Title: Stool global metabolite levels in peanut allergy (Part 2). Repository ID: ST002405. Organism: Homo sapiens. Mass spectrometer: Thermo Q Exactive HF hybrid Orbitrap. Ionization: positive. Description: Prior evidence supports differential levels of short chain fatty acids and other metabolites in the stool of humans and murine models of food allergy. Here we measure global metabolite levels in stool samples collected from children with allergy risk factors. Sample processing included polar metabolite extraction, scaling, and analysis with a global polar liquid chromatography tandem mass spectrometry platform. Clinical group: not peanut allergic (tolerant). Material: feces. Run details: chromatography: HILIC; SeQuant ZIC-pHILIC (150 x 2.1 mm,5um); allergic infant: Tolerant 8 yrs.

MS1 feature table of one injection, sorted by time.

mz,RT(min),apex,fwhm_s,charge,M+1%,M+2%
214.119,7.39,1.3e5,18,-,-,-
243.075,7.39,1.1e5,26,-,-,-
111.045,7.41,3.5e5,21,-,-,-
259.128,7.41,2.8e5,40,-,-,-
282.121,7.41,1.8e5,24,-,-,-
342.141,7.41,1.8e5,16,-,-,-
216.124,7.41,1.5e5,34,-,-,-
139.076,7.41,1.3e5,21,-,-,-
637.328,7.41,1.1e5,15,-,-,-
206.013,7.41,1.0e5,11,-,-,-
196.097,7.43,6.2e5,33,-,-,-
182.045,7.43,1.9e5,10,-,-,-
183.113,7.43,1.1e5,18,-,-,-
240.124,7.45,6.3e5,11,-,-,-
255.133,7.45,5.5e5,25,-,-,-
217.155,7.45,4.8e5,20,-,-,-
309.182,7.45,3.7e5,20,-,-,-
212.103,7.45,3.7e5,14,-,-,-
282.118,7.45,3.1e5,18,-,-,-
311.162,7.45,2.5e5,20,-,-,-
118.087,7.45,1.9e5,23,-,-,-
249.094,7.45,1.5e5,13,-,-,-
137.057,7.45,1.4e5,8,-,-,-
224.114,7.45,1.3e5,23,-,-,-
203.092,7.45,1.2e5,15,-,-,-
178.087,7.45,1.0e5,19,-,-,-
311.158,7.47,2.2e5,28,-,-,-
246.144,7.47,2.0e5,29,-,-,-
637.321,7.47,1.1e5,25,-,-,-
159.009,7.50,5.4e5,18,-,-,-
255.135,7.50,4.4e5,35,-,-,-
309.179,7.50,3.5e5,20,-,-,-
136.998,7.50,3.2e5,12,-,-,-
246.146,7.50,2.2e5,33,-,-,-
305.169,7.50,1.6e5,23,-,-,-
182.028,7.50,1.3e5,9,-,-,-
154.053,7.50,1.3e5,14,-,-,-
272.112,7.52,6.7e5,37,1,13,-
282.156,7.52,4.2e5,17,-,-,-
142.050,7.52,2.6e5,23,-,-,-
